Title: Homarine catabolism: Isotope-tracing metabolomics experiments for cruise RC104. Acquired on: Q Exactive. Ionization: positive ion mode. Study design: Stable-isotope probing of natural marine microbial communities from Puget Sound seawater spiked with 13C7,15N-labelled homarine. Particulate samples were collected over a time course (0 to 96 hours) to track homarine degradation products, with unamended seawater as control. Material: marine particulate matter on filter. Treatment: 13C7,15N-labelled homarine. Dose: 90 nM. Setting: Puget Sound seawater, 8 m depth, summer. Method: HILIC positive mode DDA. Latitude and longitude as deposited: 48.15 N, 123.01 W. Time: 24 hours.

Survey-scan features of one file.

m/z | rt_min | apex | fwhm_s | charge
201.052 | 6.92 | 3.4e4 | 37 | -
227.102 | 6.92 | 2.8e4 | 17 | -
141.053 | 6.94 | 1.5e4 | 20 | -
198.098 | 6.94 | 1.3e4 | 9 | -
111.039 | 6.94 | 1.2e4 | 53 | -
143.053 | 6.94 | 1.1e4 | 25 | -
162.112 | 6.94 | 1.1e4 | 13 | -
185.107 | 6.94 | 1.0e4 | 27 | -
240.109 | 6.94 | 9.9e3 | 30 | -
160.025 | 6.94 | 7.6e3 | 14 | -
234.917 | 6.94 | 6.7e3 | 43 | -
142.050 | 6.97 | 1.5e4 | 23 | -
110.035 | 6.97 | 1.1e4 | 28 | -
129.139 | 6.97 | 9.9e3 | 74 | -
213.094 | 6.97 | 7.9e3 | 39 | -
89.079 | 6.97 | 6.7e3 | 33 | -
140.043 | 6.99 | 3.2e4 | 26 | -
215.088 | 6.99 | 9.7e3 | 45 | -
175.002 | 7.01 | 2.6e4 | 26 | -
141.046 | 7.01 | 2.6e4 | 23 | -
183.101 | 7.01 | 1.7e4 | 24 | -
142.056 | 7.01 | 8.8e3 | 9 | -
120.102 | 7.01 | 8.0e3 | 19 | -
166.975 | 7.01 | 8.0e3 | 52 | -
181.009 | 7.01 | 7.5e3 | 26 | -
146.051 | 7.01 | 6.7e3 | 29 | -
84.058 | 7.04 | 3.0e4 | 7 | -
150.077 | 7.04 | 2.9e4 | 23 | -
160.031 | 7.04 | 1.3e4 | 25 | -
158.081 | 7.04 | 8.8e3 | 48 | -
95.049 | 7.11 | 1.0e4 | 56 | -
195.122 | 7.11 | 9.8e3 | 7 | -
114.105 | 7.16 | 1.2e4 | 29 | -
206.025 | 7.16 | 8.5e3 | 52 | -
455.188 | 7.16 | 7.7e3 | 8 | -
296.051 | 7.16 | 6.7e3 | 32 | -
63.064 | 7.16 | 6.7e3 | 11 | -
250.080 | 7.18 | 2.0e4 | 21 | -
162.112 | 7.20 | 3.8e4 | 16 | -
229.101 | 7.20 | 8.4e3 | 30 | -
124.041 | 7.23 | 4.3e4 | 31 | -
148.097 | 7.23 | 2.6e4 | 23 | -
196.064 | 7.23 | 1.7e4 | 20 | -
324.105 | 7.23 | 1.1e4 | 60 | -
232.129 | 7.23 | 9.1e3 | 44 | -
197.092 | 7.25 | 1.9e4 | 40 | -
215.089 | 7.25 | 9.5e3 | 41 | -
235.913 | 7.25 | 8.0e3 | 36 | -
158.986 | 7.25 | 7.8e3 | 33 | -
190.050 | 7.25 | 7.4e3 | 47 | -
115.060 | 7.25 | 6.9e3 | 18 | -
109.076 | 7.27 | 4.2e4 | 29 | -
84.058 | 7.27 | 3.2e4 | 14 | -
128.076 | 7.27 | 1.1e4 | 24 | -
186.068 | 7.27 | 8.4e3 | 20 | -
133.099 | 7.30 | 2.0e4 | 8 | -
128.143 | 7.30 | 8.6e3 | 32 | -
146.081 | 7.30 | 6.8e3 | 20 | -
222.019 | 7.32 | 3.5e4 | 19 | -
242.117 | 7.32 | 1.7e4 | 16 | -
168.946 | 7.32 | 1.2e4 | 65 | -
150.112 | 7.32 | 1.0e4 | 22 | -
161.092 | 7.34 | 3.5e4 | 46 | -
213.094 | 7.34 | 1.2e4 | 19 | -
311.140 | 7.34 | 9.9e3 | 19 | -
361.160 | 7.34 | 9.3e3 | 22 | -
76.248 | 7.34 | 8.0e3 | 16 | -
75.905 | 7.34 | 7.9e3 | 16 | -
287.127 | 7.34 | 7.8e3 | 19 | -
251.102 | 7.36 | 1.7e4 | 23 | -
95.049 | 7.36 | 1.2e4 | 19 | -
241.082 | 7.36 | 1.1e4 | 27 | -
208.097 | 7.36 | 1.0e4 | 34 | -
77.073 | 7.39 | 3.3e4 | 16 | -
242.222 | 7.39 | 3.3e4 | 53 | -
133.099 | 7.39 | 2.8e4 | 8 | -
83.066 | 7.39 | 1.3e4 | 14 | -
117.066 | 7.39 | 1.1e4 | 70 | -
269.113 | 7.39 | 9.4e3 | 29 | -
96.064 | 7.39 | 8.4e3 | 57 | -
176.066 | 7.39 | 7.9e3 | 16 | -
143.048 | 7.40 | 1.4e4 | 49 | -
270.121 | 7.43 | 2.0e4 | 23 | -
135.106 | 7.43 | 9.9e3 | 15 | -
235.090 | 7.43 | 9.2e3 | 22 | -
60.058 | 7.43 | 8.8e3 | 35 | -
216.058 | 7.43 | 8.6e3 | 12 | -
261.143 | 7.43 | 7.1e3 | 23 | -
257.153 | 7.45 | 4.1e4 | 46 | -
286.141 | 7.45 | 2.8e4 | 23 | -
115.061 | 7.45 | 2.2e4 | 12 | -
226.107 | 7.45 | 1.5e4 | 37 | -
202.921 | 7.45 | 8.2e3 | 57 | -
286.394 | 7.45 | 7.7e3 | 5 | -
126.103 | 7.45 | 6.7e3 | 28 | -
134.032 | 7.48 | 3.6e4 | 16 | -
137.027 | 7.48 | 1.4e4 | 21 | -
304.248 | 7.48 | 7.9e3 | 25 | -
124.095 | 7.48 | 7.9e3 | 50 | -
142.086 | 7.48 | 7.7e3 | 12 | -
